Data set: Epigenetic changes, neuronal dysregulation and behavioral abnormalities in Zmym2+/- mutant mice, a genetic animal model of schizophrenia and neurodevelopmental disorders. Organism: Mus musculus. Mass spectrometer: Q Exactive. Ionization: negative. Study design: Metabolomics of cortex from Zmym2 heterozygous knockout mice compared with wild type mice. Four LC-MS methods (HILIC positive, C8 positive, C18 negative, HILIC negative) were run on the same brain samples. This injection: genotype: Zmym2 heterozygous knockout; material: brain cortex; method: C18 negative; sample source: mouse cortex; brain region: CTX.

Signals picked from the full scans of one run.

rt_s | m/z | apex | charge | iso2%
53 | 576.073 | 4.1e5 | - | -
53 | 478.096 | 2.8e6 | - | -
53 | 444.032 | 2.1e6 | - | -
53 | 473.080 | 2.0e6 | - | -
53 | 393.043 | 1.7e6 | - | -
53 | 178.884 | 1.4e6 | - | -
53 | 72.993 | 6.9e5 | - | -
53 | 170.046 | 5.3e5 | - | -
53 | 516.053 | 5.3e5 | - | -
53 | 174.349 | 3.7e5 | - | -
53 | 100.933 | 3.2e5 | - | -
53 | 599.016 | 1.7e6 | - | -
53 | 538.117 | 1.5e6 | - | -
53 | 163.024 | 1.4e6 | - | -
53 | 112.040 | 1.4e6 | - | -
53 | 533.101 | 9.8e5 | - | -
53 | 230.990 | 8.0e5 | - | -
54 | 424.965 | 2.8e6 | - | -
54 | 563.112 | 2.6e6 | - | -
54 | 560.139 | 2.2e6 | - | -
54 | 617.028 | 2.0e6 | - | -
54 | 226.012 | 2.0e6 | - | -
54 | 579.072 | 2.0e6 | - | -
54 | 71.013 | 1.6e6 | - | -
54 | 504.051 | 1.3e6 | - | -
54 | 431.036 | 1.3e6 | - | -
54 | 320.062 | 1.1e6 | - | -
54 | 510.858 | 9.6e5 | - | -
54 | 421.038 | 9.1e5 | - | -
54 | 242.981 | 9.0e5 | - | -
54 | 348.043 | 8.4e5 | - | -
54 | 544.923 | 8.3e5 | - | -
54 | 587.017 | 8.2e5 | - | -
54 | 715.005 | 8.2e5 | - | -
54 | 593.087 | 8.1e5 | - | -
54 | 522.941 | 5.9e5 | - | -
54 | 801.817 | 5.8e5 | - | -
54 | 344.038 | 3.0e6 | - | -
54 | 552.952 | 2.6e6 | - | -
54 | 404.059 | 2.0e6 | - | -
54 | 462.920 | 1.5e6 | - | -
54 | 469.059 | 1.4e6 | - | -
54 | 268.983 | 1.3e6 | - | -
54 | 226.986 | 1.3e6 | - | -
54 | 650.928 | 1.2e6 | - | -
54 | 258.038 | 1.2e6 | - | -
54 | 253.050 | 1.2e6 | - | -
54 | 541.033 | 1.2e6 | - | -
54 | 361.017 | 1.2e6 | - | -
54 | 505.072 | 1.1e6 | - | -
54 | 290.088 | 1.0e6 | - | -
54 | 779.081 | 9.6e5 | - | -
54 | 379.027 | 9.4e5 | - | -
54 | 736.986 | 8.6e5 | - | -
54 | 354.983 | 7.9e5 | - | -
54 | 388.065 | 7.0e5 | - | -
54 | 484.986 | 7.0e5 | - | -
54 | 363.033 | 6.4e5 | - | -
54 | 530.066 | 6.3e5 | - | -
54 | 689.050 | 5.2e5 | - | -
54 | 749.071 | 5.1e5 | - | -
54 | 163.986 | 4.9e5 | - | -
54 | 279.566 | 4.2e5 | - | -
54 | 173.734 | 3.6e5 | - | -
54 | 417.020 | 2.9e6 | - | -
54 | 362.050 | 2.8e6 | - | -
54 | 307.007 | 2.8e6 | - | -
54 | 273.038 | 2.6e6 | - | -
54 | 447.817 | 2.5e6 | - | -
54 | 178.940 | 2.0e6 | - | -
54 | 175.037 | 2.0e6 | - | -
54 | 80.963 | 1.9e6 | - | -
54 | 298.993 | 1.8e6 | - | -
54 | 336.016 | 1.5e6 | - | -
54 | 323.028 | 1.4e6 | - | -
54 | 526.996 | 1.4e6 | - | -
54 | 261.037 | 1.3e6 | - | -
54 | 436.965 | 1.3e6 | - | -
54 | 131.054 | 1.2e6 | - | -
54 | 320.977 | 1.1e6 | - | -
54 | 525.018 | 1.1e6 | - | -
54 | 85.029 | 1.0e6 | - | -
54 | 349.054 | 1.0e6 | - | -
54 | 212.971 | 9.4e5 | - | -
54 | 341.003 | 9.2e5 | - | -
54 | 536.067 | 8.7e5 | - | -
54 | 586.852 | 8.5e5 | - | -
54 | 103.004 | 8.3e5 | - | -
54 | 519.838 | 7.2e5 | - | -
54 | 748.906 | 6.5e5 | - | -
54 | 191.028 | 6.4e5 | - | -
54 | 451.002 | 6.3e5 | - | -
54 | 164.986 | 5.5e5 | - | -
54 | 569.006 | 4.9e5 | - | -
54 | 308.978 | 4.6e5 | - | -
54 | 706.977 | 4.6e5 | - | -
54 | 316.034 | 4.4e5 | - | -
54 | 388.878 | 4.0e5 | - | -
54 | 196.950 | 2.6e6 | - | -
54 | 152.995 | 2.5e6 | - | -
54 | 302.533 | 2.3e6 | - | -
54 | 461.046 | 2.2e6 | - | -
54 | 110.985 | 1.8e6 | - | -
54 | 548.978 | 1.4e6 | - | -
54 | 484.902 | 1.3e6 | - | -
54 | 639.009 | 1.2e6 | - | -
54 | 609.869 | 1.2e6 | - | -
54 | 470.046 | 1.2e6 | - | -
54 | 328.931 | 1.1e6 | - | -
54 | 333.049 | 1.1e6 | - | -
54 | 672.910 | 1.1e6 | - | -
54 | 446.947 | 9.9e5 | - | -
54 | 294.927 | 9.5e5 | - | -
54 | 296.978 | 9.3e5 | - | -
54 | 239.034 | 8.8e5 | - | -
54 | 639.764 | 7.0e5 | - | -
54 | 79.957 | 5.9e5 | - | -
54 | 711.786 | 5.5e5 | - | -
54 | 426.908 | 5.3e5 | - | -
54 | 329.004 | 5.2e5 | - | -
54 | 435.830 | 4.2e5 | - | -
55 | 298.023 | 1.5e6 | - | -
55 | 223.001 | 1.4e6 | - | -
55 | 101.024 | 9.8e5 | - | -
55 | 275.017 | 9.2e5 | - | -
55 | 248.956 | 7.9e5 | - | -
55 | 282.962 | 7.6e5 | - | -
55 | 535.036 | 7.6e5 | - | -
55 | 282.038 | 7.0e5 | - | -
55 | 688.877 | 7.0e5 | - | -
55 | 541.787 | 7.0e5 | - | -
55 | 439.049 | 6.8e5 | - | -
55 | 80.965 | 6.1e5 | - | -
55 | 353.004 | 5.8e5 | - | -
55 | 270.976 | 5.3e5 | - | -
55 | 401.025 | 4.8e5 | - | -
55 | 92.228 | 4.1e5 | - | -
55 | 386.926 | 2.4e6 | - | -
55 | 250.950 | 9.0e5 | - | -
55 | 526.823 | 8.8e5 | - | -
55 | 426.021 | 8.1e5 | - | -
55 | 162.970 | 8.0e5 | - | -
55 | 646.954 | 8.0e5 | - | -
55 | 624.800 | 6.8e5 | - | -
55 | 371.014 | 6.7e5 | - | -
55 | 174.946 | 6.3e5 | - | -
55 | 206.960 | 5.9e5 | - | -
55 | 349.840 | 4.9e5 | - | -
55 | 608.834 | 3.7e5 | - | -
55 | 121.925 | 3.4e5 | - | -
55 | 208.976 | 2.4e6 | - | -
55 | 166.965 | 1.4e6 | - | -
55 | 252.966 | 1.2e6 | - | -
55 | 94.981 | 1.2e6 | - | -
55 | 598.843 | 6.1e5 | - | -
55 | 249.873 | 5.7e5 | - | -
55 | 304.982 | 5.6e5 | - | -
55 | 213.017 | 4.0e5 | - | -
55 | 178.965 | 1.5e6 | - | -
55 | 348.970 | 8.4e5 | - | -
55 | 189.863 | 2.9e5 | - | -
56 | 132.946 | 2.8e6 | - | -
56 | 236.971 | 2.6e6 | - | -
56 | 222.955 | 1.8e6 | - | -
56 | 240.966 | 1.2e6 | - | -
56 | 190.965 | 8.2e5 | - | -
56 | 226.966 | 6.7e5 | - | -
56 | 434.863 | 6.2e5 | - | -
56 | 268.870 | 3.9e5 | - | -
56 | 287.052 | 3.7e5 | - | -
56 | 282.953 | 3.7e5 | - | -
56 | 182.976 | 3.5e5 | - | -
56 | 286.971 | 3.4e5 | - | -
56 | 126.987 | 7.3e5 | - | -
56 | 330.870 | 6.8e5 | - | -
56 | 208.867 | 3.8e5 | - | -
56 | 239.016 | 3.3e5 | - | -
56 | 137.892 | 3.0e5 | - | -
56 | 207.014 | 2.1e6 | - | -
56 | 154.928 | 1.5e6 | - | -
56 | 206.869 | 5.8e5 | - | -
56 | 250.859 | 5.4e5 | - | -
56 | 294.989 | 4.2e5 | - | -
56 | 408.955 | 3.0e5 | - | -
57 | 336.887 | 6.1e5 | - | -
57 | 146.866 | 5.2e5 | - | -
57 | 144.869 | 5.1e5 | - | -
57 | 316.980 | 4.9e5 | - | -
57 | 224.023 | 3.7e5 | - | -
57 | 92.928 | 9.4e5 | - | -
57 | 94.925 | 7.3e5 | - | -
57 | 226.996 | 7.3e5 | - | -
57 | 156.925 | 5.4e5 | - | -
57 | 186.970 | 5.0e5 | - | -
57 | 407.941 | 4.8e5 | - | -
57 | 127.870 | 4.2e5 | - | -
57 | 505.917 | 3.5e5 | - | -
57 | 366.020 | 9.4e5 | - | -
57 | 80.916 | 8.0e5 | - | -
57 | 78.918 | 6.7e5 | - | -
57 | 247.964 | 6.7e5 | - | -
57 | 456.052 | 6.4e5 | - | -
57 | 315.981 | 6.1e5 | - | -
57 | 125.873 | 5.8e5 | - | -
57 | 186.865 | 3.8e5 | - | -
57 | 108.020 | 3.6e5 | - | -
57 | 122.894 | 3.3e5 | - | -
57 | 221.834 | 3.2e5 | - | -
57 | 511.935 | 3.0e5 | - | -
58 | 231.999 | 1.7e6 | - | -
58 | 166.975 | 1.3e6 | - | -
58 | 341.038 | 1.3e6 | - | -
58 | 588.073 | 1.1e6 | 1 | -
58 | 604.068 | 1.1e6 | 1 | -
58 | 413.958 | 7.9e5 | - | -
58 | 458.948 | 7.6e5 | - | -
58 | 309.964 | 6.8e5 | - | -
58 | 233.996 | 4.9e5 | - | -
58 | 253.981 | 3.6e5 | - | -
58 | 298.905 | 3.3e5 | - | -
58 | 136.033 | 3.2e5 | - | -
58 | 228.996 | 3.0e5 | - | -
58 | 387.033 | 2.8e5 | - | -
58 | 195.810 | 2.5e6 | - | -
58 | 360.970 | 1.7e6 | - | -
58 | 391.976 | 1.1e6 | 1 | -
58 | 320.977 | 6.7e5 | - | -
58 | 216.919 | 5.3e5 | - | -
58 | 279.907 | 4.8e5 | - | -
58 | 582.988 | 4.2e5 | - | -
58 | 169.017 | 3.7e5 | - | -
58 | 368.999 | 2.8e6 | 1 | -
58 | 166.018 | 2.6e6 | 1 | -
58 | 243.062 | 1.7e6 | 1 | -
58 | 199.805 | 1.7e6 | - | -
58 | 310.978 | 9.3e5 | - | -
58 | 286.017 | 8.3e5 | - | -
58 | 535.035 | 7.0e5 | 1 | -
58 | 726.032 | 6.8e5 | 1 | -
58 | 628.055 | 5.0e5 | - | -
58 | 336.878 | 4.4e5 | - | -
58 | 536.017 | 4.0e5 | - | -
58 | 201.802 | 3.6e5 | - | -
58 | 382.015 | 3.3e5 | - | -
58 | 334.882 | 3.1e5 | - | -
58 | 303.049 | 2.1e6 | - | -
58 | 112.040 | 1.1e6 | - | -
58 | 485.012 | 1.0e6 | - | -
58 | 491.029 | 9.8e5 | - | -
58 | 380.061 | 8.2e5 | - | -
58 | 568.100 | 6.7e5 | - | -
58 | 353.004 | 6.6e5 | - | -
58 | 404.944 | 6.5e5 | - | -
58 | 406.947 | 6.1e5 | - | -
58 | 387.045 | 6.0e5 | - | -
58 | 393.052 | 5.2e5 | - | -
58 | 380.015 | 3.8e5 | - | -
58 | 272.008 | 3.7e5 | - | -
58 | 318.060 | 3.4e5 | - | -
59 | 273.965 | 1.7e6 | 1 | -
59 | 633.129 | 1.7e6 | 1 | -
59 | 282.084 | 1.5e6 | 1 | -
59 | 562.082 | 1.5e6 | 1 | -
59 | 175.037 | 1.1e6 | - | -
59 | 196.022 | 8.2e5 | - | -
59 | 305.046 | 7.7e5 | - | -
59 | 310.969 | 5.5e5 | - | -
59 | 289.067 | 5.3e5 | - | -
59 | 341.907 | 4.9e5 | - | -
59 | 648.139 | 4.8e5 | - | -
59 | 731.106 | 4.8e5 | - | -
59 | 579.061 | 4.2e5 | - | -
59 | 552.996 | 3.4e5 | - | -
59 | 457.131 | 3.4e5 | - | -
59 | 424.958 | 3.3e5 | - | -
59 | 584.064 | 3.2e5 | - | -
59 | 418.978 | 1.1e6 | 1 | -
59 | 442.120 | 1.0e6 | 1 | -
59 | 464.102 | 8.3e5 | - | -
59 | 405.028 | 5.8e5 | - | -
59 | 268.070 | 4.5e5 | - | -
59 | 401.999 | 4.3e5 | - | -
59 | 710.201 | 4.2e5 | - | -
59 | 130.998 | 3.5e5 | - | -
59 | 271.057 | 3.4e5 | - | -
59 | 420.952 | 2.9e5 | - | -
59 | 357.068 | 2.9e5 | - | -
59 | 410.031 | 2.8e5 | - | -
59 | 535.153 | 8.9e5 | 1 | -
59 | 316.947 | 5.8e5 | - | -
59 | 178.018 | 5.2e5 | - | -
59 | 89.020 | 5.1e5 | - | -
59 | 402.941 | 4.9e5 | - | -
59 | 422.955 | 3.6e5 | - | -
59 | 403.943 | 3.0e5 | - | -
59 | 304.053 | 2.9e5 | - | -
60 | 129.038 | 2.1e6 | - | -
60 | 333.094 | 3.6e5 | - | -
60 | 409.979 | 3.5e5 | - | -
60 | 135.031 | 3.0e5 | - | -
60 | 548.020 | 2.8e5 | - | -
60 | 401.050 | 1.6e6 | - | -
60 | 401.060 | 1.6e6 | 1 | -
60 | 396.115 | 1.5e6 | 1 | -
60 | 500.113 | 1.2e6 | 1 | -
60 | 357.105 | 6.8e5 | - | -
60 | 517.091 | 5.1e5 | - | -
60 | 516.077 | 4.6e5 | - | -
60 | 473.081 | 3.8e5 | - | -
60 | 522.094 | 3.7e5 | - | -
60 | 563.112 | 3.1e5 | - | -
60 | 241.083 | 2.9e5 | - | -
60 | 312.004 | 2.8e5 | - | -
60 | 423.043 | 1.2e6 | 1 | -
60 | 342.044 | 1.0e6 | - | -
60 | 187.041 | 8.6e5 | - | -
60 | 146.046 | 8.5e5 | - | -
60 | 629.155 | 5.6e5 | 1 | -
60 | 226.035 | 3.5e5 | - | -
60 | 432.125 | 3.5e5 | - | -
60 | 145.014 | 1.3e6 | - | -
60 | 286.054 | 1.2e6 | - | -
60 | 662.156 | 1.1e6 | - | -
60 | 476.092 | 1.1e6 | 1 | -
60 | 226.012 | 8.9e5 | - | -
60 | 187.001 | 6.1e5 | - | -
60 | 607.172 | 5.7e5 | - | -
60 | 279.059 | 5.2e5 | - | -
60 | 189.040 | 4.5e5 | - | -
60 | 445.024 | 3.9e5 | - | -
60 | 144.066 | 3.4e5 | - | -
60 | 294.028 | 3.1e5 | - | -
60 | 189.004 | 3.0e5 | - | -
60 | 418.097 | 2.9e5 | - | -
60 | 110.025 | 2.9e5 | - | -
61 | 71.013 | 1.5e6 | - | -
61 | 247.994 | 7.9e5 | - | -
61 | 283.068 | 6.8e5 | - | -
61 | 142.998 | 5.6e5 | - | -
61 | 379.086 | 4.2e5 | - | -
61 | 221.030 | 4.1e5 | - | -
61 | 231.967 | 4.1e5 | - | -
61 | 346.045 | 3.8e5 | - | -
61 | 237.007 | 2.9e5 | - | -
61 | 117.019 | 2.2e6 | - | -
61 | 365.135 | 1.3e6 | - | -
61 | 240.049 | 1.3e6 | - | -
61 | 202.072 | 8.2e5 | - | -
61 | 132.868 | 3.9e5 | - | -
61 | 403.007 | 3.8e5 | - | -
61 | 130.087 | 2.2e6 | - | -
61 | 382.100 | 2.0e6 | 1 | -
61 | 129.019 | 1.2e6 | - | -
61 | 307.034 | 1.2e6 | 1 | -
61 | 316.080 | 1.1e6 | - | -
61 | 231.931 | 1.0e6 | - | -
61 | 309.112 | 5.9e5 | - | -
61 | 146.082 | 5.4e5 | - | -
61 | 145.050 | 5.4e5 | - | -
61 | 131.035 | 4.7e5 | - | -
61 | 185.993 | 3.7e5 | - | -
61 | 663.158 | 3.3e5 | - | -
61 | 202.977 | 3.2e5 | - | -
61 | 99.045 | 3.0e5 | - | -
61 | 582.190 | 2.9e5 | - | -
61 | 103.040 | 1.4e6 | - | -
61 | 175.024 | 6.5e5 | - | -
61 | 227.017 | 4.0e5 | - | -
61 | 314.980 | 3.8e5 | - | -
61 | 138.970 | 3.8e5 | - | -
61 | 254.080 | 3.6e5 | - | -
61 | 330.116 | 3.6e5 | - | -
61 | 338.062 | 3.3e5 | - | -
61 | 147.045 | 3.0e5 | - | -
62 | 203.082 | 2.1e6 | - | -
62 | 208.983 | 1.4e6 | - | -
62 | 146.983 | 7.8e5 | - | -
62 | 148.980 | 3.1e5 | - | -
62 | 265.082 | 3.0e5 | - | -
62 | 276.061 | 2.9e5 | - | -
62 | 140.012 | 4.1e5 | - | -
62 | 263.008 | 3.6e5 | - | -
62 | 276.085 | 3.4e5 | - | -
62 | 157.011 | 6.5e5 | - | -
62 | 226.986 | 5.5e5 | - | -
63 | 140.986 | 8.1e5 | - | -
63 | 218.982 | 5.1e5 | - | -
63 | 216.928 | 3.6e5 | - | -
63 | 154.928 | 3.2e5 | - | -
63 | 210.007 | 4.0e5 | - | -
63 | 174.002 | 3.5e5 | - | -
63 | 259.004 | 3.3e5 | - | -
64 | 156.012 | 6.7e5 | - | -
65 | 259.129 | 6.4e5 | 1 | -
65 | 164.957 | 5.7e5 | - | -
65 | 181.947 | 3.6e5 | - | -
65 | 604.069 | 7.1e5 | 1 | -
65 | 115.040 | 3.4e5 | - | -
66 | 588.074 | 7.1e5 | - | -
67 | 686.141 | 4.9e5 | - | -
